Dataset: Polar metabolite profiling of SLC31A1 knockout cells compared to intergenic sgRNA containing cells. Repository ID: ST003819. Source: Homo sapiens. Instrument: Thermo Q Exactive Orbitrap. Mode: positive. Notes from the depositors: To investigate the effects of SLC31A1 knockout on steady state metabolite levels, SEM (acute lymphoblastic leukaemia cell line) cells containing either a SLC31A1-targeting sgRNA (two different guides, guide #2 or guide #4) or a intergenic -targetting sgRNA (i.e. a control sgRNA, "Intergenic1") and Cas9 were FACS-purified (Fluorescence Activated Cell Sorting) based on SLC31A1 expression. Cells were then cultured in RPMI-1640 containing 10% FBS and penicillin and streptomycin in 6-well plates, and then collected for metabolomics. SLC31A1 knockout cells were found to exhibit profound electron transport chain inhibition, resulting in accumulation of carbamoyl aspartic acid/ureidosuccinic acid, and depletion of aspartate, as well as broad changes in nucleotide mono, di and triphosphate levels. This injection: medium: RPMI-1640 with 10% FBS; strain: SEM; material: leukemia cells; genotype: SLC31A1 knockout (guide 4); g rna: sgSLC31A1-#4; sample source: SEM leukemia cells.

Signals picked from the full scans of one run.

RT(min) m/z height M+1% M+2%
3.73 85.076 5.9e5 - -
3.73 156.077 5.7e5 - -
3.73 894.849 3.6e5 - -
3.73 103.086 3.4e5 - -
3.73 301.091 2.9e5 - -
3.73 185.108 2.8e5 - -
3.73 284.076 2.3e5 - -
3.75 111.055 1.6e6 - -
3.75 101.071 1.5e6 - -
3.75 98.071 1.2e6 - -
3.75 73.076 1.1e6 - -
3.75 157.061 8.7e5 - -
3.75 97.076 6.5e5 - -
3.75 248.076 5.6e5 - -
3.75 445.731 3.1e5 - -
3.75 223.071 2.8e5 - -
3.75 145.097 2.8e5 - -
3.75 230.140 2.4e5 - -
3.77 150.112 1.3e6 - -
3.77 122.071 1.2e6 - -
3.77 147.055 8.5e5 - -
3.77 346.070 5.7e5 - -
3.77 385.049 2.9e5 - -
3.77 145.069 2.6e5 - -
3.77 758.567 2.5e5 - -
3.77 188.063 2.5e5 - -
3.79 190.107 1.1e6 - -
3.79 139.039 5.4e5 - -
3.79 107.060 4.6e5 - -
3.79 117.055 2.8e5 - -
3.79 152.034 2.7e5 - -
3.79 268.129 2.7e5 - -
3.79 600.059 2.2e5 - -
3.81 446.003 7.4e5 - -
3.81 385.168 3.5e5 - -
3.81 208.060 2.8e5 - -
3.81 293.088 2.3e5 - -
3.82 452.927 1.7e6 - -
3.82 242.113 6.4e5 - -
3.82 532.014 6.1e5 22 -
3.82 480.949 4.5e5 - -
3.82 116.071 3.4e5 - -
3.82 215.055 3.0e5 - -
3.82 97.101 2.6e5 - -
3.82 100.052 2.5e5 - -
3.82 344.097 2.4e5 - -
3.82 734.567 2.4e5 - -
3.82 481.941 2.3e5 - -
3.84 285.108 1.6e6 - -
3.84 170.092 9.4e5 - -
3.84 218.102 6.1e5 - -
3.84 382.070 5.9e5 - -
3.84 187.079 5.3e5 - -
3.84 212.103 4.6e5 - -
3.84 129.066 3.9e5 - -
3.84 140.058 2.6e5 - -
3.86 197.056 2.0e6 10 -
3.86 412.935 7.4e5 22 -
3.86 172.073 5.9e5 - -
3.86 237.048 4.8e5 - -
3.86 144.079 4.6e5 - -
3.88 231.097 2.0e6 12 -
3.88 449.968 1.1e6 - -
3.88 200.103 7.4e5 - -
3.88 357.129 5.7e5 - -
3.88 523.956 5.3e5 - -
3.88 134.081 3.6e5 - -
3.88 272.076 3.0e5 - -
3.90 98.071 1.5e6 - -
3.90 354.075 8.2e5 - -
3.90 215.066 7.9e5 - -
3.90 331.147 3.7e5 - -
3.90 311.104 3.1e5 - -
3.90 171.066 2.6e5 - -
3.90 119.090 2.4e5 - -
3.90 110.071 2.3e5 - -
3.90 230.122 2.2e5 - -
3.92 189.087 1.8e6 - -
3.92 445.952 1.6e6 - -
3.92 234.133 1.2e6 14 -
3.92 298.092 3.6e5 - -
3.92 243.050 2.9e5 - -
3.92 445.927 2.9e5 - -
3.92 181.097 2.2e5 - -
3.92 297.089 2.2e5 - -
3.94 248.113 1.6e6 15 -
3.94 240.086 7.8e5 - -
3.94 140.107 5.6e5 - -
3.94 232.118 4.3e5 - -
3.94 446.222 3.8e5 - -
3.96 200.092 1.8e6 11 -
3.96 237.087 3.3e5 - -
3.96 194.045 3.0e5 - -
3.96 154.098 2.2e5 - -
3.98 268.081 8.0e5 - -
3.98 211.108 5.1e5 - -
3.98 846.903 4.1e5 - -
3.98 256.045 2.6e5 - -
3.98 143.154 2.6e5 - -
3.98 313.103 2.2e5 - -
